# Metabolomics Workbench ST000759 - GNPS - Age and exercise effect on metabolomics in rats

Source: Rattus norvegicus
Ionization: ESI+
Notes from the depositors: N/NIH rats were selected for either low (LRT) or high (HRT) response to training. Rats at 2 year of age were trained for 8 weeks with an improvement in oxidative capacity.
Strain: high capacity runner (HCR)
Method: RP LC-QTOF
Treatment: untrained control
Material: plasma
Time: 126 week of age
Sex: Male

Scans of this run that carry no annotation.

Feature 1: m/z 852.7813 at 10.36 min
(550.4935 19), (551.4969 50), (552.4995 77), (553.5049 124), (554.5134 96), (555.5156 41), (575.5037 16), (576.5066 64), (577.5088 180), (578.5139 233),
(579.5153 181), (580.5281 41), (581.5303 28), (606.5472 10), (607.5401 12), (835.7596 19), (852.7816 999)

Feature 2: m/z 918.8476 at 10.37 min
(88.1137 297), (612.8848 76), (613.8896 999), (614.8942 150), (918.8429 907)

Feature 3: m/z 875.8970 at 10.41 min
(263.2368 83), (313.2736 45), (574.4899 50), (575.5004 661), (576.5037 902), (577.5153 648), (578.5189 869), (601.5154 670), (602.5195 999), (603.5350 66),
(604.5329 144), (840.7507 86), (858.7595 480), (872.9921 59)

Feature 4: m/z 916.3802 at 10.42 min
(610.8725 158), (611.8775 999), (612.8841 950), (613.8903 497), (614.8940 70)

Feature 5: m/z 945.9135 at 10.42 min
(88.1138 999), (89.1164 114)

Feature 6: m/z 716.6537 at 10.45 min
(369.3520 468), (370.3560 999), (371.3592 609), (699.5975 41)

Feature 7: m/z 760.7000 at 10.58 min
(88.0789 114), (88.1132 999), (184.0716 659), (185.0791 62), (186.0757 56)

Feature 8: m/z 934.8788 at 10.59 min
(74.0979 13), (88.1141 22), (102.1284 185), (630.5347 8), (649.5148 13), (749.4194 10), (931.9152 10), (934.8712 999)

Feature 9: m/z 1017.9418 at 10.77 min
(102.1295 93), (130.1579 63), (369.3511 999), (577.5163 82), (671.5927 59), (672.5941 142), (672.6198 68), (696.6034 45), (737.7097 50), (883.7722 437),
(900.9060 77), (935.8002 603), (957.8056 102), (959.8028 423), (1000.8477 108)

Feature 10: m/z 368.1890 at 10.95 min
(88.1131 665), (89.1152 59), (101.0592 126), (102.1301 191), (128.9560 214), (147.1191 76), (202.0541 268), (239.1538 97), (241.0905 195), (242.2040 293),
(255.2166 402), (280.0948 999), (281.0881 790), (281.1050 474), (307.9632 441), (351.2848 471)

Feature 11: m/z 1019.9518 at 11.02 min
(369.3511 412), (737.6952 47), (937.8209 815), (961.8046 47), (1019.9524 999)

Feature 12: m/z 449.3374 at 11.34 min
(59.0629 423), (88.1132 44), (102.1291 56), (379.9249 34), (449.3409 999)

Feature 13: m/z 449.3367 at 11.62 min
(59.0622 614), (102.1281 38), (449.3397 999)

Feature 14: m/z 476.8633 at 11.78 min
(86.0983 111), (88.1127 451), (128.9523 273), (221.0806 179), (269.0304 591), (347.9954 672), (398.8562 959), (416.9075 490), (416.9608 736), (433.0348 999),
(441.3185 505)

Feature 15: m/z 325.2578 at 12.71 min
(88.1129 999), (196.1445 43), (208.1696 92), (223.1075 58), (238.1564 141), (242.1866 127), (264.9936 111), (308.2575 48)

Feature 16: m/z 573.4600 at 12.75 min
(59.0631 138), (88.1148 38), (102.1287 14), (183.1792 16), (270.9556 21), (356.2849 18), (413.2735 44), (414.2681 26), (415.2742 36), (450.3055 27),
(453.1879 72), (455.2775 14), (469.1659 32), (469.2714 21), (490.2756 14), (513.1812 123), (513.2355 75), (513.2811 29), (522.3127 15), (529.2515 33),
(538.4346 15), (538.4700 17), (538.4929 66), (555.3969 15), (556.3801 23), (556.4203 67), (556.5084 15), (573.4664 999)

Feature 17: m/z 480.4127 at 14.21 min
(88.1130 999), (89.1163 377)

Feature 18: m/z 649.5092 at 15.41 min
(88.1127 156), (562.4016 999)

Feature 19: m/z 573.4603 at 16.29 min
(59.0631 145), (88.1125 19), (355.2815 13), (412.3528 9), (413.2678 24), (415.2694 38), (453.1849 20), (513.1207 10), (513.2112 15), (513.2450 12),
(538.3136 11), (538.4966 26), (556.4220 11), (573.4633 999)

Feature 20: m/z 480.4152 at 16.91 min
(88.1131 999), (89.1164 389)

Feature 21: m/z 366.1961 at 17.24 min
(88.1129 591), (201.0463 115), (279.0932 999), (366.1989 313)

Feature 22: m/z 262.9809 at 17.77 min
(82.9989 329), (86.0979 40), (101.0087 513), (101.9490 49), (104.9923 351), (132.1385 381), (143.0186 205), (143.0551 836), (161.0647 43), (162.0068 37),
(180.9769 65), (203.0760 280), (203.1130 701), (262.9814 999)

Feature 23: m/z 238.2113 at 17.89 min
(88.1132 999), (89.1150 57), (112.0492 44), (196.1098 69), (221.1477 58)

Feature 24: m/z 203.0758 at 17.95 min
(82.9985 958), (101.0085 762), (143.0193 159), (143.0550 999), (161.0639 48), (203.0739 82)

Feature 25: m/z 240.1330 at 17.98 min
(85.0408 235), (127.0858 587), (153.1018 52), (155.1182 25), (164.0801 27), (177.0549 31), (180.9789 80), (195.1209 48), (198.0889 84), (198.1226 58),
(223.1183 82), (223.1510 36), (240.1344 999)

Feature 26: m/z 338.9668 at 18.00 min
(84.0854 51), (88.1145 38), (98.9749 446), (102.1292 47), (114.9656 43), (154.9362 85), (158.9027 100), (158.9954 678), (159.0323 287), (172.9775 51),
(174.9367 200), (180.9796 91), (216.9857 169), (218.9251 215), (218.9687 46), (219.0162 181), (219.0266 44), (219.0519 353), (219.0939 101), (256.1659 40),
(256.9642 736), (257.0032 40), (278.9353 125), (278.9543 47), (278.9879 94), (279.0610 62), (279.1058 80), (338.9661 999)

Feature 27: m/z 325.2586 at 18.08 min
(84.0821 88), (88.1128 999), (116.9473 68), (123.0554 70), (127.0851 61), (160.9533 141), (177.0021 72), (181.0558 61), (182.1234 61), (196.1404 50),
(204.9596 90), (208.1741 130), (221.0154 89), (223.1070 121), (224.1118 162), (238.1577 143), (239.1397 70), (242.1239 56), (242.1833 77), (264.9103 176),
(264.9523 98), (265.0792 117), (266.1246 59), (266.1845 59), (267.1456 122), (280.1000 60), (283.1434 76), (325.2616 273)

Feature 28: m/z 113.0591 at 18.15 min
(53.0074 72), (56.9710 224), (57.0722 99), (65.0428 53), (67.0577 108), (69.0368 766), (71.0140 999), (71.0618 333), (84.9978 425), (85.0782 213),
(95.0324 128), (95.0603 193)

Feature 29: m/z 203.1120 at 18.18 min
(82.9985 871), (101.0091 753), (102.1304 42), (143.0179 89), (143.0549 999), (161.0665 93), (203.1135 347)

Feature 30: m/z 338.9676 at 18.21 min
(98.9757 315), (102.1293 70), (114.9165 42), (154.9308 30), (156.9230 34), (158.9952 451), (159.0334 185), (174.9389 134), (180.9767 70), (198.9646 41),
(216.9795 78), (218.9234 69), (218.9592 60), (219.0177 187), (219.0542 265), (219.0891 68), (219.1326 29), (234.9942 63), (256.1257 27), (256.1434 40),
(256.9646 683), (278.9068 33), (278.9915 74), (279.0756 84), (279.1158 62), (320.9288 35), (338.9669 999)

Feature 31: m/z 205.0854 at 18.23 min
(84.9962 999), (87.0517 72), (98.9751 160), (103.0056 407), (118.0849 693), (120.9853 56), (121.0124 42), (127.9574 243), (145.0105 340), (145.0510 942),
(145.0637 155), (146.0258 46), (163.0574 65), (163.9625 49), (187.1112 105), (188.0037 70), (205.0871 216)

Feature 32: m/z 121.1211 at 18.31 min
(53.0083 43), (61.0678 999), (79.0750 67), (103.1125 102), (121.1231 359)

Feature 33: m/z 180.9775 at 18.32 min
(61.0662 523), (79.0603 83), (98.9761 47), (102.9673 237), (103.1062 47), (103.1107 119), (103.1160 47), (105.0359 72), (121.1223 999), (123.0472 78),
(123.0949 130), (139.0909 110), (153.0806 58), (180.9770 854)
